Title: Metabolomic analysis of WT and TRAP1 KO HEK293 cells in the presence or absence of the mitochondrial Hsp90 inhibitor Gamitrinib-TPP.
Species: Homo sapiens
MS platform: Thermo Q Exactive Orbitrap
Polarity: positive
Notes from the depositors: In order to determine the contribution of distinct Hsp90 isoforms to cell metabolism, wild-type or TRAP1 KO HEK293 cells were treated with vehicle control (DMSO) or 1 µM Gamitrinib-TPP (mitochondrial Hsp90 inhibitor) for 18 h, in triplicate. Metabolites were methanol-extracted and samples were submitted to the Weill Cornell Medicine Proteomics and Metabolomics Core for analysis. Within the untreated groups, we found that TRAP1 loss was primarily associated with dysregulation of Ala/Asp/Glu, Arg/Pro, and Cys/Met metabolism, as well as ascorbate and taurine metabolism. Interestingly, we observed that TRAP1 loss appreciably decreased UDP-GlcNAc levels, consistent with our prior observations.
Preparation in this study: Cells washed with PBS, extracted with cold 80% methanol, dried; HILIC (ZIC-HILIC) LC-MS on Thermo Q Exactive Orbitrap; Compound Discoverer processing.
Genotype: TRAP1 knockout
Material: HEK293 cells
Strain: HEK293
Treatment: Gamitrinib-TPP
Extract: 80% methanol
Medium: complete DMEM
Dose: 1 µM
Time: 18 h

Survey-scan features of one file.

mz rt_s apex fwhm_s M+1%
100.059 1273 9.6e4 14 -
217.120 1273 9.6e4 13 -
375.937 1273 8.3e4 16 -
195.161 1273 7.8e4 12 -
158.081 1273 7.7e4 17 -
85.079 1273 7.0e4 6 -
143.118 1273 6.7e4 11 -
155.143 1273 6.6e4 16 -
168.096 1273 6.0e4 11 -
93.021 1273 4.9e4 6 -
154.117 1274 2.1e5 13 -
100.076 1274 2.1e5 16 -
164.093 1274 1.8e5 13 -
389.345 1274 1.7e5 42 -
115.123 1274 1.5e5 13 -
195.088 1274 1.3e5 16 -
194.104 1274 1.3e5 14 -
179.112 1274 1.3e5 13 -
142.035 1274 1.1e5 16 -
233.151 1274 1.1e5 13 -
144.065 1274 1.0e5 18 -
166.117 1274 1.0e5 13 -
156.133 1274 8.9e4 12 -
124.040 1274 8.6e4 17 -
237.182 1274 8.0e4 8 -
153.066 1274 7.2e4 16 -
136.022 1274 6.7e4 20 -
247.166 1274 5.8e4 7 -
159.149 1274 5.7e4 6 -
155.974 1276 1.6e5 11 -
132.102 1276 1.5e5 22 -
139.123 1276 1.5e5 13 -
432.888 1276 1.1e5 22 -
144.102 1276 1.1e5 14 -
171.095 1276 9.5e4 25 -
236.113 1276 7.6e4 17 -
142.086 1276 7.4e4 16 -
318.939 1277 1.6e5 42 -
454.870 1277 1.1e5 18 -
452.881 1277 9.4e4 17 -
204.045 1277 9.3e4 8 -
346.982 1277 8.9e4 21 -
234.077 1277 7.9e4 24 -
427.932 1277 7.4e4 10 -
324.899 1277 7.0e4 20 -
157.134 1277 5.6e4 16 -
297.082 1783 2.0e5 4 -
223.064 1783 1.8e5 4 -
149.082 1783 1.1e5 6 -
161.082 1783 3.5e4 7 -
124.087 1784 1.1e5 7 -
